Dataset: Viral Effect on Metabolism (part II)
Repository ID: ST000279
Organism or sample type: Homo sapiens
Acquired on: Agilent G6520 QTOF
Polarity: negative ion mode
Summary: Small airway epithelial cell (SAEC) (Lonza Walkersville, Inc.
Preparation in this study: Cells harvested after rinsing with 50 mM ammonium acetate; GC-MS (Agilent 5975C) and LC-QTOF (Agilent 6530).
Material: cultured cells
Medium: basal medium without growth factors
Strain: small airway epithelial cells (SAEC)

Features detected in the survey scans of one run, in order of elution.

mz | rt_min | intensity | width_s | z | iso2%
450.305 | 25.83 | 7.6e2 | 12 | - | -
599.377 | 25.83 | 7.6e2 | 18 | - | -
983.995 | 25.84 | 1.3e3 | 13 | - | -
592.329 | 25.84 | 8.6e2 | 36 | - | -
291.097 | 25.84 | 8.5e2 | 32 | - | -
371.004 | 25.84 | 7.4e2 | 15 | - | -
254.024 | 25.86 | 7.9e2 | 18 | - | -
318.148 | 25.86 | 7.8e2 | 70 | - | -
205.054 | 25.88 | 1.2e3 | 44 | - | -
314.880 | 25.88 | 8.5e2 | 10 | - | -
286.048 | 25.89 | 1.0e3 | 36 | - | -
287.914 | 25.91 | 8.1e2 | 10 | - | -
275.882 | 25.91 | 7.6e2 | 24 | - | -
318.262 | 25.93 | 8.4e2 | 26 | - | -
197.034 | 25.93 | 7.6e2 | 9 | - | -
552.816 | 25.96 | 1.0e3 | 63 | - | -
450.313 | 25.96 | 8.4e2 | 16 | 1 | -
984.003 | 25.98 | 1.1e3 | 13 | - | -
263.037 | 25.99 | 1.2e3 | 29 | - | -
196.931 | 25.99 | 8.6e2 | 26 | - | -
212.932 | 25.99 | 7.7e2 | 7 | - | -
134.972 | 26.01 | 1.6e3 | 116 | - | -
432.263 | 26.01 | 1.1e3 | 50 | - | -
430.834 | 26.03 | 1.2e3 | 72 | - | -
325.021 | 26.03 | 9.6e2 | 21 | - | -
371.869 | 26.03 | 8.4e2 | 39 | - | -
404.229 | 26.03 | 7.4e2 | 8 | - | -
417.270 | 26.04 | 9.1e2 | 40 | - | -
372.864 | 26.04 | 8.0e2 | 30 | - | -
254.904 | 26.06 | 1.3e3 | 41 | - | -
167.022 | 26.06 | 9.5e2 | 17 | - | -
297.026 | 26.06 | 9.2e2 | 16 | - | -
473.282 | 26.08 | 1.1e3 | 17 | - | -
195.034 | 26.08 | 9.5e2 | 8 | - | -
457.830 | 26.08 | 9.3e2 | 46 | - | -
494.938 | 26.08 | 7.7e2 | 44 | - | -
500.837 | 26.09 | 9.6e2 | 19 | - | -
391.244 | 26.09 | 8.2e2 | 14 | - | -
330.997 | 26.11 | 1.3e3 | 88 | - | -
337.235 | 26.11 | 9.1e2 | 77 | - | -
605.993 | 26.11 | 8.0e2 | 19 | - | -
415.871 | 26.13 | 7.9e2 | 38 | - | -
196.902 | 26.14 | 1.4e3 | 7 | - | -
116.999 | 26.14 | 1.1e3 | 17 | - | -
448.269 | 26.16 | 8.7e2 | 25 | - | -
475.300 | 26.16 | 8.1e2 | 10 | - | -
216.918 | 26.18 | 9.4e2 | 82 | - | -
272.884 | 26.18 | 8.5e2 | 31 | - | -
625.393 | 26.19 | 8.3e2 | 21 | - | -
415.873 | 26.19 | 7.8e2 | 24 | - | -
270.935 | 26.21 | 9.0e2 | 22 | - | -
167.025 | 26.21 | 7.4e2 | 45 | - | -
354.854 | 26.23 | 9.9e2 | 18 | - | -
271.081 | 26.23 | 8.6e2 | 21 | - | -
248.975 | 26.24 | 1.5e3 | 12 | - | -
448.985 | 26.24 | 8.9e2 | 62 | - | -
311.901 | 26.26 | 1.4e3 | 122 | - | -
215.036 | 26.28 | 8.3e2 | 26 | - | -
374.854 | 26.28 | 8.2e2 | 29 | - | -
297.029 | 26.29 | 9.7e2 | 16 | - | -
476.838 | 26.31 | 1.4e3 | 31 | - | -
325.024 | 26.31 | 9.6e2 | 7 | - | -
450.310 | 26.31 | 9.3e2 | 19 | - | -
435.284 | 26.33 | 1.3e3 | 66 | - | -
255.023 | 26.36 | 8.1e2 | 12 | - | -
500.837 | 26.38 | 8.7e2 | 22 | - | -
518.847 | 26.39 | 1.6e3 | 49 | - | -
881.026 | 26.41 | 1.2e3 | 146 | - | -
334.141 | 26.41 | 8.8e2 | 15 | - | -
241.219 | 26.44 | 8.0e2 | 6 | - | -
253.068 | 26.46 | 1.4e3 | 15 | - | -
312.900 | 26.46 | 1.3e3 | 49 | - | -
198.954 | 26.48 | 1.2e3 | 8 | - | -
176.978 | 26.48 | 8.8e2 | 15 | - | -
390.964 | 26.48 | 8.2e2 | 55 | - | -
364.888 | 26.49 | 1.5e3 | 71 | - | -
270.933 | 26.49 | 1.1e3 | 8 | - | -
370.997 | 26.49 | 7.4e2 | 14 | - | -
216.917 | 26.49 | 7.4e2 | 19 | - | -
441.871 | 26.51 | 9.0e2 | 23 | - | -
1062.017 | 26.51 | 8.0e2 | 44 | - | -
255.020 | 26.53 | 9.7e2 | 11 | - | -
781.469 | 26.53 | 9.1e2 | 46 | 1 | -
419.267 | 26.54 | 7.9e2 | 10 | - | -
286.048 | 26.56 | 9.6e2 | 29 | - | -
297.028 | 26.56 | 9.0e2 | 7 | - | -
380.902 | 26.57 | 1.1e3 | 25 | - | -
783.437 | 26.59 | 1.2e3 | 35 | - | -
230.991 | 26.59 | 9.7e2 | 9 | - | -
617.362 | 26.59 | 7.9e2 | 16 | - | -
1034.993 | 26.59 | 7.5e2 | 76 | - | -
495.292 | 26.59 | 7.5e2 | 12 | - | -
307.015 | 26.61 | 8.8e2 | 13 | - | -
255.022 | 26.61 | 8.7e2 | 7 | - | -
929.544 | 26.61 | 8.2e2 | 20 | 1 | -
235.113 | 26.61 | 7.6e2 | 9 | - | -
270.881 | 26.62 | 1.4e3 | 17 | - | -
198.956 | 26.62 | 1.2e3 | 26 | - | -
451.306 | 26.62 | 9.6e2 | 20 | - | -
436.279 | 26.64 | 1.1e3 | 9 | - | -
271.079 | 26.67 | 1.2e3 | 28 | - | -
601.344 | 26.67 | 9.0e2 | 15 | - | -
626.381 | 26.69 | 8.1e2 | 13 | - | -
337.235 | 26.71 | 1.6e3 | 43 | - | -
624.400 | 26.71 | 1.4e3 | 11 | - | -
997.011 | 26.71 | 1.3e3 | 7 | - | -
478.315 | 26.71 | 1.3e3 | 8 | - | -
119.136 | 26.71 | 1.1e3 | 62 | - | -
347.012 | 26.71 | 1.0e3 | 8 | - | -
325.186 | 26.71 | 1.0e3 | 11 | - | -
571.240 | 26.71 | 1.0e3 | 28 | - | -
260.920 | 26.71 | 1.0e3 | 26 | - | -
691.975 | 26.71 | 9.0e2 | 78 | - | -
807.990 | 26.71 | 8.6e2 | 10 | - | -
168.964 | 26.72 | 1.4e3 | 117 | - | -
773.465 | 26.72 | 9.8e2 | 21 | 1 | -
165.137 | 26.72 | 8.5e2 | 42 | - | -
759.394 | 26.72 | 7.6e2 | 43 | - | -
492.324 | 26.74 | 1.4e3 | 6 | - | -
278.156 | 26.74 | 1.0e3 | 10 | - | -
313.235 | 26.74 | 9.5e2 | 11 | - | -
344.277 | 26.74 | 8.2e2 | 16 | - | -
366.226 | 26.74 | 7.8e2 | 10 | - | -
436.284 | 26.76 | 1.5e3 | 17 | - | -
625.391 | 26.76 | 1.4e3 | 36 | - | -
497.279 | 26.76 | 1.4e3 | 8 | - | -
420.258 | 26.76 | 1.0e3 | 5 | - | -
464.298 | 26.76 | 9.5e2 | 5 | - | -
637.348 | 26.76 | 9.2e2 | 13 | - | -
129.092 | 26.76 | 8.0e2 | 41 | - | -
214.912 | 26.77 | 1.5e3 | 13 | - | -
406.249 | 26.77 | 1.4e3 | 40 | - | -
538.327 | 26.77 | 1.1e3 | 33 | - | -
563.353 | 26.77 | 1.0e3 | 20 | - | -
207.200 | 26.77 | 9.8e2 | 36 | - | -
424.276 | 26.77 | 9.7e2 | 22 | - | -
627.365 | 26.77 | 9.4e2 | 21 | - | -
375.185 | 26.77 | 8.9e2 | 21 | - | -
438.966 | 26.77 | 8.0e2 | 10 | - | -
445.287 | 26.79 | 1.6e3 | 16 | - | -
584.334 | 26.79 | 1.2e3 | 50 | - | -
513.274 | 26.79 | 8.9e2 | 11 | - | -
423.099 | 26.79 | 8.1e2 | 8 | - | -
301.236 | 26.81 | 1.6e3 | 32 | - | -
757.426 | 26.81 | 1.4e3 | 45 | 1 | -
287.223 | 26.81 | 1.3e3 | 34 | - | -
389.266 | 26.81 | 1.1e3 | 27 | - | -
511.299 | 26.81 | 1.0e3 | 7 | - | -
429.267 | 26.81 | 9.2e2 | 27 | - | -
270.935 | 26.81 | 8.2e2 | 18 | - | -
506.322 | 26.81 | 8.0e2 | 5 | - | -
404.233 | 26.82 | 1.7e3 | 46 | - | -
415.277 | 26.82 | 1.5e3 | 44 | - | -
566.315 | 26.82 | 1.2e3 | 33 | - | -
601.351 | 26.82 | 1.1e3 | 9 | - | -
603.345 | 26.82 | 1.0e3 | 20 | - | -
294.892 | 26.82 | 9.7e2 | 5 | - | -
430.246 | 26.82 | 9.5e2 | 22 | - | -
739.415 | 26.82 | 7.5e2 | 28 | - | -
462.290 | 26.84 | 1.5e3 | 26 | - | -
485.259 | 26.84 | 1.4e3 | 16 | - | -
278.154 | 26.84 | 1.2e3 | 30 | - | -
621.355 | 26.84 | 1.2e3 | 42 | - | -
502.348 | 26.84 | 1.1e3 | 35 | - | -
773.469 | 26.84 | 1.1e3 | 38 | - | -
470.254 | 26.84 | 1.0e3 | 15 | - | -
517.285 | 26.84 | 9.9e2 | 22 | - | -
548.289 | 26.84 | 9.1e2 | 22 | - | -
425.283 | 26.84 | 7.8e2 | 20 | - | -
428.264 | 26.84 | 7.6e2 | 13 | - | -
232.179 | 26.86 | 1.4e3 | 34 | - | -
286.051 | 26.86 | 1.3e3 | 6 | - | -
392.243 | 26.86 | 1.3e3 | 55 | - | -
663.346 | 26.86 | 1.2e3 | 39 | - | -
457.285 | 26.86 | 1.2e3 | 15 | - | -
515.277 | 26.86 | 1.1e3 | 20 | - | -
537.327 | 26.86 | 9.0e2 | 9 | - | -
699.427 | 26.86 | 9.0e2 | 42 | - | -
248.048 | 26.86 | 8.8e2 | 13 | - | -
636.362 | 26.86 | 8.7e2 | 17 | - | -
331.993 | 26.86 | 8.5e2 | 27 | - | -
341.198 | 26.86 | 7.6e2 | 12 | - | -
180.994 | 26.87 | 1.5e3 | 20 | - | -
650.420 | 26.87 | 1.1e3 | 14 | - | -
617.366 | 26.87 | 1.0e3 | 27 | - | -
350.110 | 26.87 | 9.8e2 | 33 | - | -
321.198 | 26.87 | 9.3e2 | 19 | - | -
574.309 | 26.87 | 8.5e2 | 22 | - | -
211.065 | 26.87 | 8.1e2 | 8 | - | -
488.963 | 26.87 | 7.8e2 | 9 | - | -
419.166 | 26.87 | 7.5e2 | 9 | - | -
460.306 | 26.89 | 1.6e3 | 54 | - | -
291.102 | 26.89 | 1.4e3 | 63 | - | -
495.284 | 26.89 | 1.3e3 | 19 | - | -
492.325 | 26.89 | 1.2e3 | 13 | - | -
593.333 | 26.89 | 1.1e3 | 27 | - | -
665.332 | 26.89 | 9.6e2 | 17 | - | -
627.361 | 26.89 | 9.2e2 | 57 | - | -
539.303 | 26.89 | 8.3e2 | 7 | - | -
443.280 | 26.89 | 8.0e2 | 13 | - | -
500.272 | 26.89 | 7.8e2 | 24 | - | -
319.264 | 26.89 | 7.6e2 | 14 | - | -
522.292 | 26.89 | 7.5e2 | 11 | - | -
286.047 | 26.91 | 1.5e3 | 27 | - | -
255.023 | 26.91 | 1.2e3 | 31 | - | -
178.984 | 26.91 | 1.0e3 | 70 | - | -
472.265 | 26.91 | 9.7e2 | 16 | - | -
567.310 | 26.91 | 9.4e2 | 16 | - | -
279.232 | 26.91 | 9.4e2 | 19 | - | -
321.196 | 26.91 | 9.2e2 | 32 | - | -
619.343 | 26.91 | 8.1e2 | 34 | - | -
649.346 | 26.91 | 8.1e2 | 24 | - | -
286.099 | 26.91 | 7.9e2 | 11 | - | -
540.308 | 26.91 | 7.8e2 | 24 | - | -
634.374 | 26.91 | 7.7e2 | 18 | - | -
117.000 | 26.92 | 1.5e3 | 76 | - | -
262.074 | 26.92 | 1.3e3 | 32 | - | -
315.246 | 26.92 | 1.3e3 | 10 | - | -
361.190 | 26.92 | 1.3e3 | 119 | - | -
514.298 | 26.92 | 1.1e3 | 21 | - | -
303.218 | 26.92 | 9.4e2 | 25 | - | -
291.215 | 26.92 | 9.4e2 | 19 | - | -
488.295 | 26.92 | 9.2e2 | 17 | - | -
652.385 | 26.92 | 8.9e2 | 27 | - | -
441.280 | 26.92 | 7.8e2 | 35 | - | -
199.170 | 26.94 | 1.6e3 | 36 | - | -
254.022 | 26.94 | 1.4e3 | 73 | - | -
261.128 | 26.94 | 1.4e3 | 47 | - | -
635.362 | 26.94 | 1.3e3 | 58 | - | -
274.055 | 26.94 | 1.3e3 | 8 | - | -
515.285 | 26.94 | 1.2e3 | 26 | - | -
563.357 | 26.94 | 1.2e3 | 30 | - | -
225.010 | 26.94 | 1.1e3 | 8 | - | -
471.275 | 26.94 | 1.0e3 | 16 | - | -
637.357 | 26.94 | 9.3e2 | 28 | - | -
479.300 | 26.94 | 7.5e2 | 10 | - | -
513.284 | 26.96 | 1.2e3 | 15 | - | -
580.961 | 26.96 | 1.2e3 | 11 | - | -
318.148 | 26.96 | 1.2e3 | 37 | - | -
603.352 | 26.96 | 1.2e3 | 16 | - | -
383.121 | 26.96 | 1.0e3 | 32 | - | -
217.102 | 26.96 | 8.1e2 | 36 | - | -
228.205 | 26.96 | 7.4e2 | 7 | - | -
600.379 | 26.97 | 1.4e3 | 29 | - | -
457.291 | 26.97 | 1.3e3 | 27 | - | -
537.334 | 26.97 | 1.2e3 | 12 | - | -
488.287 | 26.97 | 1.2e3 | 14 | - | -
334.145 | 26.97 | 1.1e3 | 34 | - | -
564.346 | 26.97 | 1.1e3 | 47 | - | -
623.351 | 26.97 | 9.2e2 | 14 | - | -
299.216 | 26.97 | 7.5e2 | 5 | - | -
345.088 | 26.99 | 1.4e3 | 30 | - | -
485.265 | 26.99 | 1.3e3 | 10 | 1 | -
464.295 | 26.99 | 1.2e3 | 27 | - | -
497.277 | 26.99 | 1.1e3 | 14 | - | -
365.109 | 26.99 | 1.1e3 | 96 | - | -
401.287 | 26.99 | 1.1e3 | 12 | - | -
456.269 | 26.99 | 9.4e2 | 5 | - | -
366.230 | 26.99 | 8.2e2 | 10 | - | -
455.276 | 26.99 | 7.6e2 | 16 | - | -
446.278 | 27.01 | 1.4e3 | 28 | - | -
437.269 | 27.01 | 1.3e3 | 15 | - | -
601.354 | 27.01 | 1.0e3 | 17 | - | -
756.457 | 27.01 | 8.9e2 | 59 | - | -
597.361 | 27.01 | 8.7e2 | 11 | - | -
276.106 | 27.01 | 7.6e2 | 10 | - | -
490.309 | 27.02 | 1.5e3 | 38 | - | -
269.249 | 27.02 | 9.8e2 | 17 | - | -
423.092 | 27.02 | 9.3e2 | 20 | - | -
341.030 | 27.02 | 9.0e2 | 34 | - | -
439.115 | 27.02 | 8.7e2 | 9 | - | -
254.140 | 27.02 | 8.3e2 | 13 | - | -
495.288 | 27.04 | 9.5e2 | 13 | - | -
444.249 | 27.04 | 8.5e2 | 6 | - | -
439.110 | 27.04 | 8.3e2 | 11 | - | -
306.152 | 27.04 | 8.1e2 | 13 | - | -
541.292 | 27.04 | 7.6e2 | 11 | - | -
311.295 | 27.04 | 7.6e2 | 14 | - | -
271.079 | 27.06 | 1.5e3 | 27 | - | -
293.177 | 27.06 | 1.4e3 | 31 | - | -
477.323 | 27.06 | 1.3e3 | 37 | - | -
465.285 | 27.06 | 9.6e2 | 19 | - | -
145.034 | 27.06 | 7.8e2 | 41 | - | -
418.258 | 27.07 | 1.2e3 | 11 | - | -
263.041 | 27.07 | 1.1e3 | 17 | - | -
325.186 | 27.07 | 1.0e3 | 9 | - | -
388.132 | 27.07 | 9.4e2 | 27 | - | -
168.966 | 27.07 | 9.0e2 | 19 | - | -
548.285 | 27.07 | 7.6e2 | 12 | - | -
268.155 | 27.09 | 1.1e3 | 43 | - | -
248.178 | 27.09 | 9.5e2 | 13 | - | -
235.111 | 27.11 | 1.1e3 | 42 | - | -
255.019 | 27.11 | 1.1e3 | 9 | - | -
603.342 | 27.11 | 8.6e2 | 18 | - | -
517.289 | 27.11 | 7.8e2 | 6 | - | -
248.048 | 27.11 | 7.6e2 | 9 | - | -
205.160 | 27.11 | 7.6e2 | 10 | - | -
419.270 | 27.12 | 1.4e3 | 9 | - | -
504.309 | 27.12 | 7.6e2 | 12 | - | -
191.018 | 27.14 | 1.0e3 | 10 | - | -
270.880 | 27.14 | 8.1e2 | 9 | - | -
470.251 | 27.14 | 8.1e2 | 10 | - | -
492.326 | 27.14 | 7.8e2 | 9 | - | -
469.262 | 27.14 | 7.6e2 | 9 | - | -
195.034 | 27.16 | 1.2e3 | 68 | - | -
176.929 | 27.16 | 1.1e3 | 12 | - | -
444.253 | 27.16 | 8.1e2 | 9 | - | -
567.304 | 27.16 | 7.8e2 | 34 | - | -
352.041 | 27.17 | 1.4e3 | 6 | - | -
624.401 | 27.17 | 1.3e3 | 13 | - | -
446.268 | 27.17 | 1.0e3 | 11 | - | -
224.166 | 27.17 | 9.7e2 | 36 | - | -
617.354 | 27.17 | 8.9e2 | 15 | - | -
429.263 | 27.17 | 8.8e2 | 20 | - | -
326.020 | 27.17 | 8.2e2 | 18 | - | -
478.314 | 27.17 | 7.8e2 | 8 | - | -
566.318 | 27.19 | 1.0e3 | 21 | - | -
939.997 | 27.19 | 7.7e2 | 20 | - | -
313.987 | 27.19 | 7.6e2 | 71 | - | -
318.151 | 27.21 | 1.1e3 | 10 | - | -
276.050 | 27.21 | 8.4e2 | 41 | - | -
462.284 | 27.22 | 1.2e3 | 16 | - | -
491.298 | 27.22 | 8.2e2 | 8 | - | -
600.380 | 27.22 | 8.1e2 | 17 | - | -
337.237 | 27.24 | 1.0e3 | 6 | - | -
563.351 | 27.24 | 8.8e2 | 6 | - | -
198.954 | 27.24 | 7.6e2 | 8 | - | -
446.279 | 27.26 | 9.9e2 | 10 | - | -
210.971 | 27.26 | 9.4e2 | 7 | - | -
356.995 | 27.26 | 8.1e2 | 11 | - | -
663.355 | 27.26 | 7.7e2 | 18 | - | -
132.997 | 27.29 | 1.6e3 | 199 | - | -
706.995 | 27.29 | 7.8e2 | 41 | - | -
316.063 | 27.29 | 7.7e2 | 42 | - | -
494.967 | 27.31 | 1.2e3 | 92 | - | -
288.914 | 27.31 | 1.1e3 | 10 | - | -
369.102 | 27.31 | 1.0e3 | 59 | - | -
431.275 | 27.31 | 8.5e2 | 9 | - | -
270.886 | 27.31 | 7.9e2 | 7 | - | -
490.308 | 27.32 | 1.0e3 | 8 | - | -
574.310 | 27.32 | 8.9e2 | 34 | - | -
566.310 | 27.32 | 8.6e2 | 21 | - | -
366.053 | 27.34 | 8.4e2 | 66 | - | -
261.060 | 27.34 | 8.1e2 | 14 | - | -
617.357 | 27.34 | 7.8e2 | 53 | - | -
257.926 | 27.34 | 7.8e2 | 8 | - | -
262.075 | 27.36 | 1.4e3 | 55 | - | -
487.282 | 27.36 | 1.4e3 | 37 | - | -
194.981 | 27.36 | 1.0e3 | 12 | - | -
383.120 | 27.36 | 9.1e2 | 32 | - | -
337.232 | 27.37 | 1.3e3 | 10 | - | -
248.045 | 27.37 | 1.0e3 | 10 | - | -
168.963 | 27.37 | 9.9e2 | 14 | - | -
254.141 | 27.37 | 8.8e2 | 27 | - | -
210.970 | 27.39 | 8.4e2 | 11 | - | -
462.276 | 27.39 | 7.9e2 | 7 | - | -
137.027 | 27.39 | 7.5e2 | 19 | - | -
115.077 | 27.41 | 1.5e3 | 64 | - | -
445.283 | 27.41 | 9.9e2 | 44 | - | -
211.063 | 27.41 | 9.4e2 | 55 | - | -
254.026 | 27.41 | 9.1e2 | 9 | - | -
625.396 | 27.41 | 8.7e2 | 5 | - | -
270.881 | 27.41 | 8.0e2 | 7 | - | -
255.024 | 27.42 | 1.2e3 | 37 | - | -
196.904 | 27.42 | 1.0e3 | 23 | - | -
325.184 | 27.42 | 8.1e2 | 25 | - | -
470.249 | 27.42 | 7.6e2 | 10 | - | -
463.290 | 27.44 | 1.5e3 | 18 | 1 | -
180.994 | 27.44 | 1.4e3 | 21 | - | -
207.200 | 27.44 | 1.2e3 | 18 | - | -
286.048 | 27.44 | 1.2e3 | 50 | - | -
474.281 | 27.44 | 1.0e3 | 41 | - | -
350.113 | 27.44 | 8.9e2 | 15 | - | -
234.050 | 27.44 | 7.4e2 | 22 | - | -
307.012 | 27.46 | 1.2e3 | 38 | - | -
458.283 | 27.46 | 7.5e2 | 12 | - | -
263.041 | 27.47 | 1.6e3 | 40 | - | -
334.140 | 27.47 | 9.6e2 | 12 | - | -
415.271 | 27.47 | 9.2e2 | 17 | - | -
565.324 | 27.49 | 1.4e3 | 41 | - | -
236.179 | 27.49 | 9.5e2 | 5 | - | -
490.310 | 27.49 | 7.7e2 | 7 | - | -
224.168 | 27.49 | 7.5e2 | 14 | - | -
430.978 | 27.51 | 9.2e2 | 9 | - | -
326.021 | 27.52 | 9.0e2 | 10 | - | -
396.863 | 27.52 | 9.0e2 | 50 | - | -
352.085 | 27.52 | 8.1e2 | 11 | - | -
431.259 | 27.52 | 7.9e2 | 8 | - | -
390.969 | 27.52 | 7.8e2 | 6 | - | -
377.188 | 27.52 | 7.7e2 | 25 | - | -
460.297 | 27.54 | 1.2e3 | 11 | - | -
176.926 | 27.56 | 8.7e2 | 28 | - | -
417.006 | 27.56 | 7.8e2 | 28 | - | -
352.036 | 27.57 | 1.6e3 | 53 | - | -
345.086 | 27.57 | 1.3e3 | 28 | - | -
446.277 | 27.57 | 1.1e3 | 17 | - | -
269.246 | 27.57 | 8.0e2 | 42 | - | -
263.102 | 27.59 | 8.9e2 | 18 | - | -
530.965 | 27.59 | 7.7e2 | 62 | - | -
281.246 | 27.61 | 1.2e3 | 8 | - | -
